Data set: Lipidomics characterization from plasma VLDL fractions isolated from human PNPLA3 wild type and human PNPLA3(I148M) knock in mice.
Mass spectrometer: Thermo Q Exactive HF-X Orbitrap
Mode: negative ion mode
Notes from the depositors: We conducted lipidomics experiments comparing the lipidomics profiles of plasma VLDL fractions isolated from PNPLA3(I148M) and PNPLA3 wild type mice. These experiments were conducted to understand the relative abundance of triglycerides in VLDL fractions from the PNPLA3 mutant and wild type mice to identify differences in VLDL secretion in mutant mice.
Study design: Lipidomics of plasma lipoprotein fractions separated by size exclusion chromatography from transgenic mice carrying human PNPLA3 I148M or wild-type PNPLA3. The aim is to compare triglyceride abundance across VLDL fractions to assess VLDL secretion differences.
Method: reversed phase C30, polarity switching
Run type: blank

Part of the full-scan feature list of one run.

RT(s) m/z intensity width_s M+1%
1076 218.0781 8.5e4 17 -
1077 472.9361 1.2e5 28 -
1077 725.5547 1.1e5 22 -
1077 466.9445 8.8e4 17 -
1078 372.1273 1.1e5 17 -
1078 509.4394 1.0e5 19 -
1078 301.5274 9.8e4 10 -
1078 371.1686 9.8e4 17 -
1078 467.9479 9.2e4 7 -
1078 554.4853 9.1e4 9 -
1078 1079.8593 2.3e5 6 105
1078 329.1583 1.6e5 51 -
1078 238.9320 1.4e5 10 -
1078 1467.9741 1.2e5 22 -
1078 492.8562 1.2e5 26 -
1078 249.1167 1.1e5 24 -
1078 558.5036 1.0e5 9 -
1078 490.8585 9.3e4 15 -
1079 224.8507 2.3e5 12 -
1079 991.9035 2.0e5 6 -
1079 385.9392 1.4e5 51 -
1079 571.5196 1.2e5 13 -
1079 611.5356 1.1e5 7 -
1079 540.4896 9.4e4 8 -
1080 266.9104 8.3e4 15 -
1081 506.8722 9.2e4 11 -
1082 280.0899 1.4e5 35 -
1082 384.0825 1.3e5 38 -
1083 507.4785 1.3e5 30 -
1084 203.0599 1.4e5 19 -
1084 743.5962 1.4e5 44 -
1084 428.1015 1.2e5 16 -
1084 239.1294 1.1e5 27 -
1084 230.0977 9.0e4 21 -
1084 542.8545 8.2e4 7 -
1084 756.9455 1.3e5 6 -
1084 202.9179 1.2e5 21 -
1084 549.5260 1.2e5 37 -
1085 781.6109 1.5e5 17 -
1085 694.9577 1.4e5 17 -
